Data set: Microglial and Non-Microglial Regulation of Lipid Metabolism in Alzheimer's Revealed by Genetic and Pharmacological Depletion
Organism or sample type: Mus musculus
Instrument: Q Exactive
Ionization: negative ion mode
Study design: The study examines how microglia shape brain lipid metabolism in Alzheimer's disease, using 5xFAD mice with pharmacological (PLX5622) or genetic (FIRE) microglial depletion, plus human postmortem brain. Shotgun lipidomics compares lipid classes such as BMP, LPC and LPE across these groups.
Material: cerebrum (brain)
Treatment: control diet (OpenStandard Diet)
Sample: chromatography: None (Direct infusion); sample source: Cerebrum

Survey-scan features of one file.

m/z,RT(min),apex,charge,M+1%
844.560,0.09,2.2e4,-,-
804.953,0.10,2.1e4,-,-
691.417,0.10,1.9e4,-,-
836.576,0.11,1.8e4,-,-
600.953,0.12,2.1e4,-,-
850.521,0.12,1.9e4,-,-
553.185,0.12,1.7e4,-,-
694.356,0.14,2.0e4,-,-
838.937,0.15,2.1e4,-,-
823.579,0.15,1.8e4,-,-
893.536,0.15,1.8e4,-,-
604.949,0.15,1.8e4,-,-
907.636,0.15,1.7e4,-,-
740.383,0.15,1.7e4,-,-
860.589,0.15,1.7e4,-,-
836.942,0.16,2.0e4,-,-
702.513,0.16,2.0e4,-,-
761.898,0.16,1.6e4,-,-
901.542,0.17,2.1e4,-,-
617.354,0.17,1.7e4,-,-
768.954,0.17,1.6e4,-,-
603.403,0.17,1.5e4,-,-
663.385,0.17,1.5e4,-,-
866.923,0.17,2.0e4,-,-
665.349,0.17,1.5e4,-,-
723.455,0.18,2.0e4,-,-
676.963,0.18,1.9e4,-,-
759.442,0.18,1.5e4,-,-
834.560,0.19,1.5e4,-,-
807.931,0.21,1.5e4,-,-
634.335,0.21,1.4e4,-,-
822.525,0.22,1.6e4,-,-
631.331,0.22,1.5e4,-,-
924.952,0.22,1.5e4,-,-
797.546,0.23,1.8e4,-,-
675.458,0.23,1.6e4,-,-
874.955,0.23,1.6e4,-,-
988.841,0.23,1.4e4,-,-
642.961,0.24,2.0e4,-,-
647.428,0.24,1.6e4,-,-
628.369,0.24,1.4e4,-,-
595.323,0.24,1.2e4,-,-
988.926,0.25,1.2e4,-,-
619.397,0.26,1.4e4,-,-
714.369,0.26,1.3e4,-,-
559.376,0.26,1.3e4,-,-
726.960,0.26,1.3e4,-,-
611.283,0.26,1.3e4,-,-
957.786,0.26,1.2e4,-,-
736.985,0.26,1.2e4,-,-
761.898,0.26,1.1e4,-,-
834.559,0.26,1.1e4,-,-
724.430,0.30,2.2e4,-,-
812.578,0.30,1.4e4,-,-
778.899,0.30,1.3e4,-,-
748.985,0.30,1.3e4,-,-
742.536,0.30,1.3e4,-,-
934.940,0.30,1.2e4,-,-
577.439,0.30,1.2e4,-,-
575.372,0.30,1.2e4,-,-
765.524,0.30,1.1e4,-,-
863.608,0.30,1.4e4,-,-
607.223,0.30,1.2e4,-,-
617.315,0.30,1.1e4,-,-
592.450,0.31,1.4e4,-,-
822.524,0.31,1.4e4,-,-
639.297,0.31,1.2e4,-,-
615.336,0.31,1.1e4,-,-
718.463,0.31,1.1e4,-,-
728.557,0.31,9.3e3,-,-
940.925,0.32,1.7e4,-,-
736.437,0.32,1.4e4,-,-
552.191,0.32,9.2e3,-,-
565.366,0.33,1.3e4,-,-
806.495,0.35,1.1e4,-,-
886.920,0.35,1.1e4,-,-
812.537,0.36,1.6e4,-,-
553.184,0.36,1.4e4,-,-
724.964,0.36,1.0e4,-,-
818.434,0.37,2.1e4,-,-
733.933,0.37,1.7e4,-,-
823.578,0.37,1.6e4,-,-
836.942,0.37,1.6e4,-,-
665.349,0.37,1.4e4,-,-
988.926,0.37,1.2e4,-,-
834.931,0.37,1.2e4,-,-
603.403,0.37,1.2e4,-,-
807.499,0.37,1.1e4,-,-
614.396,0.37,9.1e3,-,-
642.447,0.37,1.7e4,-,-
674.947,0.37,1.7e4,-,-
751.000,0.37,1.4e4,-,-
617.354,0.37,1.3e4,-,-
802.513,0.37,1.1e4,-,-
817.532,0.37,1.0e4,-,-
653.328,0.37,9.0e3,-,-
992.417,0.38,1.6e4,-,-
893.535,0.38,1.5e4,-,-
751.544,0.38,1.2e4,-,-
957.785,0.38,1.2e4,-,-
677.401,0.38,1.2e4,-,-
851.428,0.38,1.1e4,-,-
924.951,0.38,1.1e4,-,-
768.954,0.38,1.0e4,-,-
651.442,0.39,1.1e4,-,-
660.551,0.39,9.5e3,-,-
967.921,0.42,1.0e4,-,-
922.917,0.42,9.6e3,-,-
852.572,0.42,8.4e3,-,-
943.800,0.42,8.1e3,-,-
708.935,0.43,2.0e4,-,-
736.985,0.43,1.8e4,-,-
628.369,0.43,1.3e4,-,-
646.436,0.43,1.1e4,-,-
701.439,0.43,1.1e4,-,-
958.938,0.43,1.0e4,-,-
641.473,0.43,9.7e3,-,-
974.925,0.44,1.8e4,-,-
602.409,0.44,1.0e4,-,-
974.827,0.44,9.8e3,-,-
602.452,0.44,9.6e3,-,-
581.307,0.44,8.4e3,-,-
809.514,0.44,9.3e3,-,-
574.378,0.44,9.2e3,-,-
625.952,0.45,1.7e4,-,-
639.297,0.45,1.3e4,-,-
788.941,0.45,1.2e4,-,-
927.933,0.45,1.2e4,-,-
823.578,0.45,1.2e4,-,-
735.478,0.45,1.2e4,-,-
575.371,0.45,1.1e4,-,-
944.938,0.46,1.1e4,-,-
651.385,0.46,1.0e4,-,-
691.454,0.46,9.8e3,-,-
631.468,0.46,9.3e3,-,-
845.643,0.46,8.5e3,-,-
842.432,0.47,8.0e3,-,-
924.928,0.48,1.8e4,-,-
956.941,0.48,8.9e3,-,-
751.000,0.48,8.0e3,-,-
685.444,0.49,1.1e4,-,-
647.428,0.49,1.1e4,-,-
757.936,0.49,9.5e3,-,-
602.316,0.49,6.6e3,-,-
834.930,0.50,9.8e3,-,-
603.403,0.51,1.2e4,-,-
607.359,0.51,1.1e4,-,-
724.483,0.51,9.6e3,-,-
748.985,0.51,8.1e3,-,-
718.463,0.51,7.8e3,-,-
627.281,0.51,7.8e3,-,-
675.458,0.51,7.6e3,-,-
860.432,0.51,1.1e4,-,-
728.902,0.51,9.4e3,-,-
988.926,0.51,9.2e3,-,-
864.566,0.51,6.9e3,-,-
695.906,0.52,8.2e3,-,-
620.417,0.53,1.3e4,-,-
566.950,0.53,1.1e4,-,-
741.376,0.53,1.1e4,-,-
724.985,0.53,9.4e3,-,-
861.546,0.53,8.6e3,-,-
679.503,0.53,7.8e3,-,-
759.432,0.54,1.3e4,-,-
665.349,0.54,1.3e4,-,-
974.923,0.54,1.2e4,-,-
724.964,0.54,9.1e3,-,-
749.530,0.54,8.0e3,-,-
733.932,0.55,1.1e4,-,-
651.385,0.55,1.1e4,-,-
775.436,0.55,1.0e4,-,-
792.438,0.55,9.4e3,-,-
553.276,0.55,8.9e3,-,-
818.433,0.55,7.7e3,-,-
674.945,0.56,1.6e4,-,-
676.963,0.56,9.8e3,-,-
602.410,0.56,8.9e3,-,-
773.551,0.56,8.0e3,-,-
674.945,0.57,2.0e4,-,-
790.955,0.57,9.9e3,-,-
559.273,0.57,9.4e3,-,-
773.490,0.57,8.7e3,-,-
689.474,0.57,8.6e3,-,-
622.956,0.57,8.0e3,-,-
902.951,0.57,7.5e3,-,-
642.447,0.58,1.2e4,-,-
942.420,0.58,1.0e4,-,-
688.947,0.58,9.5e3,-,-
809.430,0.61,1.3e4,-,-
566.950,0.61,9.3e3,-,-
887.607,0.62,8.0e3,-,-
892.425,0.62,7.1e3,-,-
763.474,0.62,5.7e3,-,-
603.320,0.63,1.4e4,-,-
568.449,0.63,1.1e4,-,-
575.371,0.63,1.1e4,-,-
774.960,0.63,1.0e4,-,-
576.969,0.63,1.0e4,-,-
806.495,0.63,9.8e3,-,-
606.887,0.63,9.5e3,-,-
880.942,0.63,9.2e3,-,-
592.450,0.63,8.9e3,-,-
823.529,0.63,8.2e3,-,-
706.937,0.63,8.0e3,-,-
759.435,0.63,7.8e3,-,-
751.000,0.64,1.1e4,-,-
922.917,0.64,8.8e3,-,-
552.191,0.64,8.1e3,-,-
724.447,0.64,7.6e3,-,-
760.985,0.64,9.0e3,-,-
733.932,0.65,7.8e3,-,-
810.436,0.65,7.7e3,-,-
573.289,0.66,9.0e3,-,-
845.644,0.66,8.3e3,-,-
701.438,0.67,1.0e4,-,-
757.935,0.67,1.0e4,-,-
776.557,0.68,7.5e3,-,-
574.378,0.69,1.0e4,-,-
971.941,0.69,9.8e3,-,-
649.370,0.69,8.8e3,-,-
602.316,0.69,8.3e3,-,-
741.376,0.69,8.0e3,-,-
861.546,0.69,7.3e3,-,-
707.449,0.69,7.1e3,-,-
697.487,0.69,7.0e3,-,-
665.349,0.70,1.0e4,-,-
617.354,0.70,9.9e3,-,-
607.223,0.70,9.1e3,-,-
661.544,0.70,9.0e3,-,-
558.334,0.70,8.8e3,-,-
759.435,0.70,8.7e3,-,-
602.410,0.70,8.4e3,-,-
619.398,0.70,7.4e3,-,-
627.281,0.70,7.2e3,-,-
701.943,0.71,1.3e4,-,-
749.530,0.71,8.4e3,-,-
864.566,0.71,8.3e3,-,-
603.403,0.71,7.9e3,-,-
718.463,0.71,7.4e3,-,-
957.785,0.71,6.8e3,-,-
647.346,0.71,6.5e3,-,-
559.377,0.71,1.0e4,-,-
806.950,0.71,7.2e3,-,-
740.959,0.72,7.1e3,-,-
804.952,0.73,1.1e4,-,-
740.383,0.73,9.2e3,-,-
892.426,0.74,1.1e4,-,-
974.922,0.74,1.1e4,-,-
706.436,0.74,8.7e3,-,-
902.951,0.74,8.4e3,-,-
920.941,0.74,7.3e3,-,-
727.508,0.75,1.5e4,-,-
577.385,0.75,1.1e4,-,-
576.969,0.75,9.2e3,-,-
692.957,0.75,9.2e3,-,-
809.515,0.75,9.2e3,-,-
792.438,0.75,8.7e3,-,-
961.936,0.77,8.8e3,-,-
790.956,0.78,1.0e4,-,-
642.447,0.78,9.6e3,-,-
751.436,0.78,1.2e4,-,-
860.432,0.78,1.1e4,-,-
804.536,0.78,1.1e4,-,-
959.921,0.78,9.9e3,-,-
986.934,0.78,9.7e3,-,-
728.009,0.78,9.0e3,-,-
643.947,0.78,8.3e3,-,-
614.093,0.79,1.4e4,-,-
988.926,0.79,1.2e4,-,-
724.964,0.79,9.5e3,-,-
703.489,0.79,9.5e3,-,-
739.506,0.79,8.7e3,-,-
797.547,0.79,8.1e3,-,-
768.954,0.79,8.0e3,-,-
592.450,0.79,7.8e3,-,-
950.920,0.80,1.5e4,-,-
757.936,0.80,8.0e3,-,-
823.529,0.80,7.6e3,-,-
656.941,0.81,9.5e3,-,-
801.545,0.81,8.6e3,-,-
861.942,0.81,6.7e3,-,-
807.931,0.82,1.4e4,-,-
942.422,0.82,1.1e4,-,-
724.483,0.82,1.1e4,-,-
660.551,0.82,1.0e4,-,-
852.572,0.82,9.6e3,-,-
678.906,0.82,9.6e3,-,-
574.974,0.82,9.3e3,-,-
841.531,0.82,9.3e3,-,-
831.535,0.82,9.0e3,-,-
559.274,0.82,8.3e3,-,-
577.385,0.82,7.7e3,-,-
978.921,0.82,7.1e3,-,-
595.913,0.83,1.4e4,-,-
724.448,0.83,1.3e4,-,-
707.449,0.83,1.3e4,-,-
617.353,0.83,1.2e4,-,-
692.957,0.83,1.1e4,-,-
647.428,0.83,1.0e4,-,-
773.550,0.83,1.0e4,-,-
957.785,0.83,9.9e3,-,-
641.424,0.83,9.5e3,-,-
552.191,0.83,9.5e3,-,-
875.429,0.83,8.0e3,-,-
563.333,0.83,7.7e3,-,-
676.963,0.84,8.7e3,-,-
593.951,0.84,8.0e3,-,-
802.956,0.84,7.1e3,-,-
917.925,0.85,1.3e4,-,-
971.941,0.85,9.9e3,-,-
589.458,0.85,8.5e3,-,-
759.534,0.85,7.2e3,-,-
918.944,0.85,8.4e3,-,-
826.549,0.85,7.4e3,-,-
643.552,0.85,6.9e3,-,-
663.423,0.85,6.9e3,-,-
944.938,0.86,1.0e4,-,-
578.912,0.86,8.3e3,-,-
822.943,0.86,7.7e3,-,-
880.942,0.86,7.5e3,-,-
602.410,0.87,1.1e4,-,-
639.297,0.87,1.0e4,-,-
730.951,0.87,1.0e4,-,-
876.620,0.87,8.1e3,-,-
956.941,0.87,8.0e3,-,-
740.959,0.87,7.8e3,-,-
739.506,0.88,1.0e4,-,-
674.967,0.88,9.0e3,-,-
685.443,0.89,9.6e3,-,-
943.799,0.89,8.2e3,-,-
743.456,0.90,1.1e4,-,-
733.932,0.90,9.5e3,-,-
823.579,0.90,8.4e3,-,-
575.372,0.90,7.5e3,-,-
773.552,0.91,9.3e3,-,-
864.567,0.91,9.0e3,-,-
751.435,0.91,9.0e3,-,-
741.376,0.91,8.3e3,-,-
728.558,0.91,8.2e3,-,-
940.826,0.91,8.1e3,-,-
641.424,0.91,8.0e3,-,-
776.957,0.91,7.1e3,-,-
974.927,0.92,1.7e4,-,-
924.952,0.92,1.0e4,-,-
943.425,0.92,9.1e3,-,-
603.403,0.92,9.0e3,-,-
772.483,0.92,9.1e3,-,-
861.942,0.93,8.3e3,-,-
978.921,0.93,7.7e3,-,-
918.944,0.93,7.0e3,-,-
924.928,0.94,1.6e4,-,-
737.440,0.94,8.8e3,-,-
568.450,0.95,1.0e4,-,-
773.490,0.95,9.2e3,-,-
751.544,0.95,9.1e3,-,-
564.373,0.95,6.9e3,-,-
757.935,0.96,1.0e4,-,-
707.448,0.96,9.8e3,-,-
730.951,0.99,1.1e4,-,-
845.644,0.99,1.0e4,-,-
807.532,0.99,9.8e3,-,-
917.924,0.99,1.2e4,-,-
810.436,1.01,1.3e4,-,-
611.283,1.01,1.2e4,-,-
765.524,1.01,1.0e4,-,-
666.342,1.01,9.5e3,-,-
776.557,1.01,9.5e3,-,-
720.937,1.01,9.3e3,-,-
773.993,1.01,9.0e3,-,-
574.974,1.01,8.9e3,-,-
607.223,1.01,8.9e3,-,-
660.551,1.01,8.6e3,-,-
738.959,1.01,8.3e3,-,-
688.947,1.01,8.3e3,-,-
739.506,1.01,7.7e3,-,-
920.941,1.01,7.4e3,-,-
822.943,1.01,7.4e3,-,-
835.564,1.01,7.1e3,-,-
822.962,1.01,7.1e3,-,-
653.306,1.01,6.6e3,-,-
971.940,1.02,9.4e3,-,-
760.485,1.02,9.3e3,-,-
823.578,1.02,9.2e3,-,-
617.353,1.02,9.1e3,-,-
792.543,1.02,9.1e3,-,-
642.447,1.02,8.7e3,-,-
577.385,1.02,8.6e3,-,-
787.852,1.03,7.0e3,-,-
880.509,1.04,8.9e3,-,-
651.385,1.04,8.2e3,-,-
559.376,1.04,7.7e3,-,-
641.423,1.04,7.7e3,-,-
686.855,1.04,7.6e3,-,-
733.933,1.05,1.1e4,-,-
623.351,1.05,1.1e4,-,-
602.324,1.05,1.1e4,-,-
714.369,1.05,9.0e3,-,-
552.191,1.05,8.0e3,-,-
624.971,1.05,9.6e3,-,-
846.526,1.06,1.2e4,-,-
